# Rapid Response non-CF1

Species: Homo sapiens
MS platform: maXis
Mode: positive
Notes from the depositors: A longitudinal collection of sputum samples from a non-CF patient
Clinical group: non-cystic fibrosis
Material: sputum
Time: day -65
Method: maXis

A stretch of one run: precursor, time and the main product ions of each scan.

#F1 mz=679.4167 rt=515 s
strong (>30%): 184.0723 679.4202
medium (5-30%): 133.0921 150.0601 184.1109 185.0751 198.0148 238.1423 267.1198 313.3105 380.2371 434.1799 597.9513 664.4351
weak (<5%): 185.1130 331.2156 379.2029 415.1763 416.3165 551.3100 587.3727 664.5017

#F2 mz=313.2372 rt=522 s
strong (>30%): 99.0410
medium (5-30%): 81.0305 89.9833 100.0422 101.0469 109.0236 127.0397 173.1110 177.1226 209.1176 211.1347 227.1552 241.1520 268.1047 268.2740 269.3104
weak (<5%): 265.1542

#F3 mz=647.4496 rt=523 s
strong (>30%): 335.2189
medium (5-30%): 89.0617 133.0830 177.1120 199.2280 216.0327 223.1107 240.2330 254.2565 263.2414 264.2759 269.8260 308.1982 316.2946 336.1177 336.2187 336.2607 337.2223 338.3299 339.2409 610.3915 644.6528

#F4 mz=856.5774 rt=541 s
strong (>30%): 184.0715
medium (5-30%): 86.0909 146.9797 268.0166 305.9796 306.9794 457.2436 464.3568 569.3419 577.5057 609.5279 648.4847 651.5435 723.5020 725.5620 735.5824 764.5878 797.5063 798.5118 799.5270 804.5399 856.5783

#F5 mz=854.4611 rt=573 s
strong (>30%): 146.9787 184.0756 285.0023 305.9811 854.4665
medium (5-30%): 76.8990 150.9161 185.0751 215.1628 283.9981 306.0256 306.9813 551.4921 670.6187 673.5147 713.6166 733.5198 782.5986 783.5848 794.5946 797.5022 798.5339

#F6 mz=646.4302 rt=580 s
strong (>30%): 586.4080 646.4280
medium (5-30%): 155.8076 205.0882 216.1404 223.0939 234.1472 235.1292 241.0978 262.1451 263.1441 280.1539 284.1566 298.1689 299.1703 414.2543 474.2913 532.2828 534.3069 584.3779 587.4097 644.4158

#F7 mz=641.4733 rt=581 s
strong (>30%): 216.1338 262.1457 280.1558 281.1598 298.1651 299.1780 320.1478 410.2904 477.3123
medium (5-30%): 136.0880 171.1161 190.1560 207.1440 223.0980 234.1452 235.1381 236.1349 249.0567 278.1402 278.2004 303.1486 411.2956

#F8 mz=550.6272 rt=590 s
strong (>30%): 550.6301
medium (5-30%): 87.0415 97.0271 101.0708 108.0481 133.0832 139.1005 147.1113 175.1071 181.9515 192.1346 220.1326 248.1601 263.1792 266.1844 299.3600 311.2989 355.2495 405.9702 419.2217 450.2396 531.8038

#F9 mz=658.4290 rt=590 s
strong (>30%): 658.4299
medium (5-30%): 109.0714 150.1245 165.0982 183.1280 228.1352 246.1480 274.1436 275.1471 289.1378 292.1564 293.1536 294.1689 297.1357 310.1655 486.2820 546.3030 598.4094 599.4080
weak (<5%): 123.0472 147.0752 251.1315

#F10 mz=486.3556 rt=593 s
strong (>30%): 374.2292 486.3587
medium (5-30%): 83.0617 109.0943 110.0911 139.0702 149.1171 150.0482 167.0683 176.9906 177.1055 185.0836 186.0801 200.8618 223.1110 244.0969 257.2660 262.1045 286.2149 375.3040 389.3231 404.2024

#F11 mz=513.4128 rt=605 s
strong (>30%): 513.4141
medium (5-30%): 211.2387 240.2361 276.1715 311.2979 359.3640
weak (<5%): 121.1013 130.0913 231.1331 254.2439 262.1073 268.2545 282.2833 283.3330 293.1672 311.1190 313.1841 318.8025 359.2472 471.8052 486.0870 493.3717

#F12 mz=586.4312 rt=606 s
strong (>30%): 181.0497 195.0645 213.0753 253.0688
medium (5-30%): 87.0416 105.0668 137.0593 163.0731 167.0702 185.0809 193.0481 207.0640 209.0811 211.0595 213.1125 235.0618 263.1246 269.1363 298.1614 309.1328 310.1350 384.2137

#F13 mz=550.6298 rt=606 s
strong (>30%): 550.6275
medium (5-30%): 85.0648 95.0868 117.0711 117.0904 145.0621 157.1007 187.0468 233.1294 249.1166 254.2601 278.2703 296.2628 327.2128
weak (<5%): 111.0422 137.0545 231.0942 256.1114 280.2682 281.0993 504.5307 548.4822

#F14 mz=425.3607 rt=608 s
strong (>30%): 425.3592
medium (5-30%): 101.0709 165.0880 184.9808 189.1650 200.0005 239.1038 241.8689 242.2803 286.0096 291.8857 301.2826 302.0663 310.2258 327.7414 363.0933 368.1829 368.4003 369.2899 385.2377 390.2923 422.9627

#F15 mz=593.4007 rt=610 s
strong (>30%): 213.0749 591.3861 593.3972
medium (5-30%): 104.1029 195.0667 196.0626 196.0893 211.0593 211.1027 293.1770 310.3085 310.3512 311.3199 314.1801 327.3305 421.2530 479.2554 481.2788 482.2766 533.3753 534.3821 534.3954

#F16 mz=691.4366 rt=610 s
strong (>30%): 184.0722 691.4341
medium (5-30%): 111.1173 124.9946 175.1358 185.0831 205.0804 207.0986 215.1189 223.0975 251.0934 251.1468 252.0940 269.1037 325.1653 446.2536 519.3066 576.3726 631.4169 632.4280 688.4728 689.4801

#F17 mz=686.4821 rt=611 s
strong (>30%): 251.0910 269.1013 325.1641
medium (5-30%): 87.0377 175.1375 177.1178 185.0723 187.0762 189.0879 205.0848 206.0834 224.0944 233.0779 234.1503 252.0921 262.1405 270.0988 279.3483 308.1507 309.1603 576.3602 631.4166

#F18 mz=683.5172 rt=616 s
strong (>30%): 251.0908 269.1024 308.1473
medium (5-30%): 75.0020 87.0396 95.1060 101.0701 215.0638 216.1334 233.0972 244.1337 255.2337 260.0838 262.1418 270.1040 290.1388 291.2066 298.3120 306.1311 309.1588 325.1672 364.2099

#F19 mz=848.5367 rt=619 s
strong (>30%): 184.0729 780.5549 781.5506 782.5675 783.5597 845.6052
medium (5-30%): 108.0873 153.1637 178.1080 185.0778 279.0859 302.1937 322.0130 332.1387 369.2128 475.2351 597.4869 661.5380 721.4614 736.4980 808.0309 846.6092

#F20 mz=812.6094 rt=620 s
strong (>30%): 184.0721
medium (5-30%): 146.9781 185.0779 200.1181 207.9890 626.5283 749.5012 755.4995 756.5482 808.5786 809.5844 810.5914
weak (<5%): 84.9893 86.0906 215.1450 312.1782 603.5278 606.4043 607.5059 744.4892 757.5434 812.6188

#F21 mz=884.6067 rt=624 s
strong (>30%): 305.9820 884.6089
medium (5-30%): 97.1137 124.0847 146.9824 184.0748 215.1462 286.9896 306.9720 325.0811 381.1581 451.3895 487.1457 597.4777 697.4843 745.4838 814.5816 815.5804 821.4780 870.4145 880.5132 882.5010

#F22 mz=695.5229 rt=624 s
strong (>30%): 184.0736 320.1516
medium (5-30%): 185.0743 203.1265 228.1396 246.1478 256.1335 274.1427 284.1272 292.1551 302.1414 320.0223 320.1932 321.1513 322.1640 331.2062 338.1638 361.1349 376.2195 394.2200 561.3701 693.5020

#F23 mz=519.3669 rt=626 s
strong (>30%): 407.2388 519.3680
medium (5-30%): 295.1117 408.2406 409.2519
weak (<5%): 119.0824 124.0841 127.1453 182.0530 184.0605 200.0630 207.1769 212.1767 250.1536 252.0562 363.1688 376.4150 407.1062 436.4008 477.1026 517.2516 517.3426

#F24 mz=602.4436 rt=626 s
strong (>30%): 207.0673 225.0768 602.4385
medium (5-30%): 52.9181 122.1080 129.0487 133.0652 161.0601 226.0761 243.0955 265.1371 269.1093 281.1373 312.1239 321.1328 450.2289 488.2910 490.3253 493.2771 545.3820 545.4849 600.4309

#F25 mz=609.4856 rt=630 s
strong (>30%): 204.1367 276.1233 294.1324
medium (5-30%): 49.9260 79.0530 105.0699 114.0877 121.0633 135.0836 174.1293 175.1090 176.1401 202.1209 205.1405 230.1192 237.8699 248.1263 250.1442 277.1301 310.3099 350.1954 385.2275

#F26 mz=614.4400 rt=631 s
strong (>30%): 614.4386
medium (5-30%): 91.0502 267.0809 390.1874 502.3155 503.3184
weak (<5%): 83.0509 105.0648 137.0802 155.1782 177.1207 211.0745 222.0909 240.0918 252.1346 278.1345 282.2831 299.0615 309.1627 310.3242 327.3424 455.3164

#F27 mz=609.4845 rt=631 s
strong (>30%): 204.1368 276.1216
medium (5-30%): 91.0502 121.0672 122.0770 135.0798 150.0912 151.0972 174.1257 177.1273 202.1249 205.1414 230.1133 248.1284 250.1396 269.1446 277.1241 282.2779 294.1350 327.3358 502.3199 607.4055

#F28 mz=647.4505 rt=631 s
strong (>30%): 535.3244 647.4449
medium (5-30%): 101.0770 144.0774 181.0494 185.0756 195.0641 199.1302 253.0778 254.0766 262.2527 264.2751 278.1676 312.0846 368.3817 405.1945 423.2032 428.3028 535.3913 536.3309 566.0556 577.3676

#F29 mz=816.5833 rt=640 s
strong (>30%): 146.9792 184.0721
medium (5-30%): 114.0324 117.0624 117.0882 185.0771 200.1187 229.1438 233.1687 261.1655 262.1739 296.1156 325.1160 340.2928 614.5740 630.5441 755.5084 756.5482 757.5082 758.5155 759.5270 813.5506

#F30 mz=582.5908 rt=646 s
strong (>30%): 282.2784 283.2858 299.3032
medium (5-30%): 87.0392 93.1312 123.9375 175.0177 175.1413 237.2107 275.0922 281.2909 281.3322 282.3461 297.2828 317.2143 322.2438 335.9682 415.2588 421.0512 445.1126 537.5349 540.9931

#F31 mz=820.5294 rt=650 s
strong (>30%): 184.0719 820.5191
medium (5-30%): 91.0520 185.0721 195.0117 231.1547 233.1658 277.1029 293.1719 323.1156 325.1198 380.1771 490.2206 560.3190 573.5097 652.9323 754.5228 756.5697 758.5243 760.5012 816.5710 817.5697

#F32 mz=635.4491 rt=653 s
strong (>30%): 633.4368 635.4488
medium (5-30%): 87.9751 101.0769 128.1556 200.1243 215.1631 219.0616 243.0885 283.2599 299.3431 309.3232 310.3064 316.1429 330.3123 337.1867 342.2097 467.2743 521.3052 523.3266 632.5823 633.6302

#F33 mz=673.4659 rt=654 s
strong (>30%): 673.4599
medium (5-30%): 97.0997 118.0582 199.1665 242.2741 244.1186 262.2653 268.8150 280.0905 281.1725 286.1273 336.9823 351.9492 365.9473 375.6544 449.2079 472.3542 479.0135 544.0264 561.3348 562.3409 609.3562

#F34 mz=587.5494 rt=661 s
strong (>30%): 587.5472
medium (5-30%): 87.0453 107.0505 149.1292 168.0332 176.0609 255.0657 255.2372 310.3099 446.1245 474.1013 540.3698 551.1901
weak (<5%): 184.8862 203.0624 328.2419 346.7959 389.2446 418.0387 419.0758 487.2628 519.2775

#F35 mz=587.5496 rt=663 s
strong (>30%): 587.5505
medium (5-30%): 177.1281 179.0860 233.1749 503.2856 585.4821
weak (<5%): 89.0543 133.0878 211.1119 215.1428 227.1644 259.9879 299.2539 309.2150 352.7404 384.9114 471.3267 499.9421 509.7188 522.9623 543.1414 585.6072

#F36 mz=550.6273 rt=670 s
strong (>30%): 550.6277
medium (5-30%): 107.0916 107.9635 113.0961 130.0937 254.2472 264.2691 297.3174 299.3694 307.3092 313.2794 334.9673 481.2479 535.4734
weak (<5%): 190.0163 253.2783 296.3311 304.6665 391.1685 444.1323 485.0055 547.2953

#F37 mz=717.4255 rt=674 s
strong (>30%): 184.0725 497.2771
medium (5-30%): 109.0942 121.1013 123.0760 151.1127 166.0599 173.1085 185.0769 193.1542 211.1983 252.2763 256.2543 300.8478 311.2594 363.1764 399.2417 407.3012 498.2781 551.4697 575.5043 717.4261

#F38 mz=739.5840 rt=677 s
strong (>30%): 184.0731 251.0905 269.1037 290.1382 308.1484
medium (5-30%): 125.0025 187.0697 205.0867 233.0836 244.1365 252.0917 262.1422 274.1248 288.1154 306.1330 309.1557 311.1126 381.2335 550.5197 668.5950 694.5051 736.5679

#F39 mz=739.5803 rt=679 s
strong (>30%): 184.0732 251.0903 269.1023 308.1490
medium (5-30%): 86.0947 186.0738 205.0814 244.1297 252.0928 262.1383 266.1365 272.1293 288.1178 290.1451 291.1372 309.1537 310.1597 326.1643 381.2294 400.8288 575.4380 683.4713

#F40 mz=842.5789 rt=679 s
strong (>30%): 842.5722
medium (5-30%): 87.0406 117.0883 146.9790 184.0800 197.0236 244.9769 287.1811 288.9761 319.1742 346.1715 365.1864 615.5308 682.6269 704.7938 722.0066 780.5587 781.5468 782.5562 782.5743 783.5693 810.2458

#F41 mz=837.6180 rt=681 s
strong (>30%): 184.0702 346.1652 364.1739 780.5439
medium (5-30%): 87.0433 108.0853 146.9783 178.9926 254.2057 282.1830 295.1112 318.1697 362.9413 365.1798 476.3092 606.4148 654.6388 767.5925 769.6160 781.5515 782.5557 834.5521

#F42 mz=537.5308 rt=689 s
strong (>30%): 262.2538 281.2932 282.2778 299.0678 299.3073
medium (5-30%): 110.0701 127.1089 130.0935 147.0606 167.0548 168.0517 169.0583 191.0297 267.1647 280.2574 283.2852 295.1820 344.9690 345.9814 416.0479 417.0388 519.5349

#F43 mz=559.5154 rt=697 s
strong (>30%): 559.5142
medium (5-30%): 90.9762 101.0630 114.0877 116.0645 162.0627 176.0637 184.8837 219.0295 252.2672 269.2228 283.2499 286.9891 311.2915 319.9720 373.4428 455.2231 496.2469 500.2937 521.3910 556.5050 557.4860

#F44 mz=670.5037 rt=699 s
strong (>30%): 670.4998
medium (5-30%): 80.9843 87.0419 105.0690 118.0822 145.0863 177.0883 194.0884 204.1323 211.1384 261.1662 276.1196 283.2722 311.2922 377.2484 428.2545 446.2540 503.1441 558.3802 559.3862 560.3980 629.4282

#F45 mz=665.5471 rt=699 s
strong (>30%): 204.1393 276.1225
medium (5-30%): 98.0819 121.0709 134.8967 163.1174 174.1265 175.1358 194.0967 200.0573 202.1218 225.0788 226.0847 227.1200 248.1274 283.2570 294.1357 311.3151 446.2432 526.3922 662.4669 663.4725

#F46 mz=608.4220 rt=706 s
strong (>30%): 608.4226
medium (5-30%): 87.0419 175.1289 190.0169 200.1249 221.1296 272.9742 282.3245 299.3028 317.0422 349.2518 352.8945 435.7283 454.9060 475.2981 482.5149 519.0299 538.5947 563.5497 593.5389 605.4095 605.4660

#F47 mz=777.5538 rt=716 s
strong (>30%): 146.9807 184.0722 597.4783 775.5294
medium (5-30%): 86.0937 109.0983 120.9635 124.9954 167.1812 173.1843 185.0888 216.9804 347.2177 387.2864 509.2964 553.0158 554.5034 573.4694 598.4856 599.5043 721.4647 722.4800

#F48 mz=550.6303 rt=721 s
strong (>30%): 550.6323
medium (5-30%): 123.1136 169.1250 176.0636 201.0901 209.1353 232.2016 262.2623 305.1353 306.1293 309.2885 321.1392 349.2250 365.1685 376.2483 377.2245 485.1723 485.2511 489.2880 512.3389 548.2728 549.1156

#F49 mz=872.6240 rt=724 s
strong (>30%): 323.1100 870.5964 872.6210
medium (5-30%): 99.0784 117.0861 145.0884 146.9934 151.0971 216.9162 277.1042 305.1053 323.1549 324.1151 360.1411 379.1666 538.9338 609.3417 615.4957 625.5029 704.4449 807.5653 815.0334

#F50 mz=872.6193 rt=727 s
strong (>30%): 213.1120 323.1111 324.1167 379.1736 872.6165
medium (5-30%): 152.9178 259.1021 279.1259 287.0965 295.1137 305.1039 361.1598 368.3235 379.2417 397.1777 398.1855 439.1980 453.3027 509.3137 576.4924 704.4648 744.5203

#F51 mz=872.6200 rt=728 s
strong (>30%): 305.0995 323.1079 324.1104 806.5702 870.6144 872.6151
medium (5-30%): 127.9594 132.1029 164.0087 171.9330 277.1030 323.1413 381.1748 398.1835 438.2357 747.4814 749.4985 806.6224 807.5685 808.5863 809.5724 813.4304

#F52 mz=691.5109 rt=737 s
strong (>30%): 689.4923 691.5089
medium (5-30%): 85.1014 111.0694 156.1403 184.0745 185.0754 197.0820 200.9604 201.0900 216.9162 221.1437 226.9457 286.9619 302.0629 422.9710 543.5211 577.0089 577.3771 578.3731 579.3834 689.4049

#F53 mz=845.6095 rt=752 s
strong (>30%): 845.6108
medium (5-30%): 47.9554 121.0730 144.0820 146.9765 184.0757 232.0863 236.1010 261.1770 270.9772 297.0989 300.2863 305.1768 349.2062 391.3102 723.5096 780.5656 780.6833 781.5488 783.5584 785.5912 808.0680

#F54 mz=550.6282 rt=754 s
strong (>30%): 550.6299
medium (5-30%): 90.9780 107.9697 156.9536 176.0705 199.1104 222.1232 224.0829 278.3065 310.3029 323.1691 417.4658 494.9851 499.2265 530.8422 531.3186 547.3976
weak (<5%): 226.1617 234.1593 391.1882 490.3875 548.4073

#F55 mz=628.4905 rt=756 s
strong (>30%): 560.5046 561.5074
medium (5-30%): 104.0203 133.0859 134.0186 142.0993 218.0866 219.1300 238.1895 248.0861 283.2773 327.0052 358.9738 388.2856 475.7967 495.3893 496.7574 516.2396 558.1064 561.2290 562.5093 586.5521

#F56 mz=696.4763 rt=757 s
strong (>30%): 560.5014 561.5076
medium (5-30%): 125.0982 131.0664 158.0169 181.0845 184.0721 207.0597 208.0649 229.1468 271.1545 320.9655 366.1920 366.8808 435.3053 469.3407 548.4185 550.9819 560.5862 561.5870 562.5040 693.5471

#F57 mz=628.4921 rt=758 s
strong (>30%): 560.5032 561.5068
medium (5-30%): 80.9434 104.0043 157.1214 227.2015 229.9514 231.0560 234.9825 266.1926 270.9684 270.9946 281.0573 311.3138 342.0717 355.1580 418.1871 471.1218 550.6935 560.7074 625.5656 626.5007

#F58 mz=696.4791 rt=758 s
strong (>30%): 560.5035 561.5078
medium (5-30%): 99.0412 135.1119 184.0717 203.1286 206.8913 209.0779 226.9618 235.0647 241.2307 253.0712 253.1119 311.2971 312.3036 327.1458 482.8128 502.5212 511.7473 560.0674 560.5897 693.4698

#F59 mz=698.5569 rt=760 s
strong (>30%): 181.0483 209.0784 253.0713 309.1327 327.1389 560.5011 561.5079
medium (5-30%): 121.1082 163.0715 207.0632 233.1692 235.0569 254.0691 254.0988 283.2602 304.0152 310.1373 311.1410 328.1380 329.2336 339.2776 429.9462

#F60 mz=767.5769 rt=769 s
strong (>30%): 184.0723 195.0029 707.5007
medium (5-30%): 86.0948 101.0692 164.0087 218.9328 233.0277 362.2993 427.0538 554.4257 560.3249 561.5248 575.5038 577.5119 585.6133 628.5380 703.5143 708.5004 709.5051 763.4691 767.5847
